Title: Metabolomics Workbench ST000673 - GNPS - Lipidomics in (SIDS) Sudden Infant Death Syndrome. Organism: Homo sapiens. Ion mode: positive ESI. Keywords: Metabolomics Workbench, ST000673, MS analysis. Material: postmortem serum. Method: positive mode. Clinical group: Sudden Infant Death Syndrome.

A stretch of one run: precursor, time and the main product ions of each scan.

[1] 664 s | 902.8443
m/z | norm. int.
577.527 | 3
589.553 | 12
601.515 | 26
602.523 | 2
603.537 | 100
605.558 | 35
615.557 | 2
617.555 | 3
629.558 | 5
885.799 | 10
885.840 | 3

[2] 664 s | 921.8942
m/z | norm. int.
578.522 | 24
592.536 | 32
594.550 | 18
605.548 | 26
606.551 | 42
608.562 | 17
619.563 | 46
620.566 | 100
621.578 | 43
622.582 | 94
633.577 | 21
634.580 | 53
647.592 | 35
648.599 | 91

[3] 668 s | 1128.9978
m/z | norm. int.
549.482 | 6
573.487 | 4
575.497 | 10
577.501 | 4
577.521 | 7
601.528 | 3
603.538 | 5
829.722 | 18
831.732 | 6
855.742 | 15
855.792 | 3
857.752 | 4
1111.976 | 5
1129.003 | 100

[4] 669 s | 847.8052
m/z | norm. int.
184.073 | 2
548.475 | 3
549.487 | 2
563.537 | 31
565.554 | 100
577.520 | 14
579.521 | 4
591.567 | 53
602.513 | 2
605.548 | 9
760.577 | 22
847.798 | 53

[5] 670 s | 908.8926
m/z | norm. int.
551.502 | 19
579.534 | 35
607.564 | 100
635.595 | 58
663.627 | 3

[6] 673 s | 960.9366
m/z | norm. int.
549.484 | 2
575.501 | 6
577.517 | 45
579.533 | 4
603.532 | 46
605.548 | 17
631.564 | 6
633.579 | 8
659.595 | 29
661.609 | 100
663.628 | 7
687.626 | 45
689.643 | 4
943.866 | 9

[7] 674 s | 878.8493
m/z | norm. int.
563.535 | 3
565.550 | 6
577.550 | 47
579.567 | 100
591.566 | 41
593.548 | 3
593.580 | 6
605.567 | 26
861.822 | 17
878.842 | 71

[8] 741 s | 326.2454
m/z | norm. int.
59.052 | 6
88.113 | 100
181.013 | 6
197.093 | 5
223.980 | 4
239.140 | 4
265.991 | 15
266.983 | 4
284.161 | 5
291.155 | 5
309.155 | 5
309.227 | 39
309.279 | 5
326.246 | 76

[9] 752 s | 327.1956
m/z | norm. int.
88.114 | 32
98.985 | 100
152.062 | 27
153.070 | 20
174.992 | 79
215.025 | 41
224.975 | 17
228.093 | 11
233.035 | 14
240.171 | 14
251.000 | 70
251.046 | 22
266.987 | 35
327.201 | 30

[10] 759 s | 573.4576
m/z | norm. int.
59.064 | 18
88.115 | 1
177.111 | 1
455.214 | 1
513.189 | 3
556.372 | 2
573.461 | 100

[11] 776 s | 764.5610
m/z | norm. int.
88.114 | 1
102.128 | 7
184.071 | 2
185.074 | 1
253.250 | 1
579.530 | 19
616.177 | 5
617.176 | 18
623.497 | 5
704.307 | 1
704.924 | 1
705.487 | 1
729.619 | 1
764.568 | 100

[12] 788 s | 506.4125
m/z | norm. int.
88.113 | 18
116.144 | 100
506.417 | 34

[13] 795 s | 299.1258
m/z | norm. int.
88.113 | 10
96.951 | 12
102.128 | 5
130.938 | 78
153.014 | 6
156.101 | 6
187.001 | 100
212.139 | 8
217.102 | 5
238.934 | 6
243.062 | 37
281.248 | 6
282.168 | 4
299.127 | 82

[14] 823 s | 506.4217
m/z | norm. int.
88.113 | 21
116.144 | 100
506.420 | 39

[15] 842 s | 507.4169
m/z | norm. int.
88.114 | 22
89.117 | 3
116.144 | 100
117.148 | 30
429.096 | 4
447.112 | 12
507.421 | 62

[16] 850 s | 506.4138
m/z | norm. int.
74.099 | 2
88.114 | 20
102.128 | 2
116.144 | 100
405.218 | 3
453.210 | 2
506.421 | 41

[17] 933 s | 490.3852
m/z | norm. int.
55.058 | 1
83.088 | 4
88.113 | 8
100.113 | 50
102.127 | 2
149.023 | 2
391.285 | 1
455.328 | 2
455.346 | 1
473.266 | 2
473.347 | 2
490.386 | 100

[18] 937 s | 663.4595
m/z | norm. int.
88.114 | 5
102.128 | 12
383.140 | 6
439.203 | 21
495.263 | 81
547.332 | 12
551.324 | 78
562.399 | 26
576.416 | 36
607.387 | 100

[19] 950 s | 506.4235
m/z | norm. int.
74.099 | 2
88.114 | 18
116.144 | 100
506.417 | 39

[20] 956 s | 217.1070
m/z | norm. int.
98.976 | 21
115.962 | 3
116.144 | 16
135.004 | 2
155.069 | 4
157.019 | 3
157.133 | 2
158.012 | 24
173.081 | 3
175.985 | 5
199.099 | 2
200.090 | 2
200.142 | 2
217.105 | 100

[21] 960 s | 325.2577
m/z | norm. int.
88.113 | 100
127.086 | 9
181.061 | 8
196.140 | 9
208.168 | 18
222.975 | 10
223.108 | 14
224.107 | 10
238.154 | 22
242.186 | 19
264.987 | 25
265.032 | 7
283.183 | 8
308.260 | 17

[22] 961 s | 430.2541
m/z | norm. int.
88.113 | 83
102.129 | 31
165.089 | 6
166.093 | 6
311.295 | 9
325.937 | 7
345.236 | 6
384.339 | 18
395.266 | 6
395.301 | 8
413.198 | 9
413.304 | 15
413.335 | 7
430.255 | 100

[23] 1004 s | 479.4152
m/z | norm. int.
88.113 | 100
89.117 | 23

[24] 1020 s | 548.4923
m/z | norm. int.
88.115 | 4
102.129 | 2
107.050 | 17
149.059 | 41
163.111 | 6
167.070 | 22
205.122 | 4
219.172 | 3
419.351 | 83
475.412 | 100
531.410 | 2
531.474 | 13

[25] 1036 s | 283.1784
m/z | norm. int.
88.114 | 9
96.953 | 7
102.969 | 14
114.962 | 100
154.096 | 7
162.990 | 11
163.027 | 9
171.024 | 35
182.083 | 10
196.143 | 25
223.106 | 8
227.087 | 28
241.154 | 8
266.143 | 7

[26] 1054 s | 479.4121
m/z | norm. int.
88.114 | 100
89.117 | 22

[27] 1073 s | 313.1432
m/z | norm. int.
65.044 | 2
88.114 | 4
91.056 | 85
121.025 | 3
149.023 | 100
164.919 | 6
205.085 | 34
239.068 | 9
249.892 | 3
271.125 | 3
296.146 | 2
296.205 | 3
296.228 | 4
313.143 | 60

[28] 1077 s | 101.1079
m/z | norm. int.
55.059 | 3
55.066 | 1
56.060 | 6
59.064 | 37
60.050 | 3
65.969 | 1
84.046 | 2
84.091 | 8
101.109 | 100

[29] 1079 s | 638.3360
m/z | norm. int.
279.115 | 3
335.172 | 4
453.118 | 5
509.183 | 17
565.242 | 19
582.252 | 4
621.304 | 100

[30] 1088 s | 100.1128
m/z | norm. int.
53.043 | 5
55.058 | 100
58.068 | 2
83.087 | 75
100.114 | 75

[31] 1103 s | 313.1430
m/z | norm. int.
59.064 | 3
91.055 | 78
100.118 | 3
121.026 | 3
149.023 | 100
170.098 | 3
205.085 | 34
211.109 | 3
253.144 | 4
271.160 | 2
271.938 | 3
295.230 | 4
296.150 | 2
313.147 | 55

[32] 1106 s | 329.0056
m/z | norm. int.
59.064 | 4
88.113 | 5
98.985 | 100
102.129 | 4
162.929 | 5
174.991 | 44
176.990 | 20
251.000 | 21
252.997 | 48
270.146 | 10
312.149 | 6
312.224 | 5
312.326 | 5
329.005 | 99

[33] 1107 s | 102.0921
m/z | norm. int.
58.069 | 12
60.048 | 100
60.085 | 22
72.083 | 2
74.099 | 8
102.093 | 57
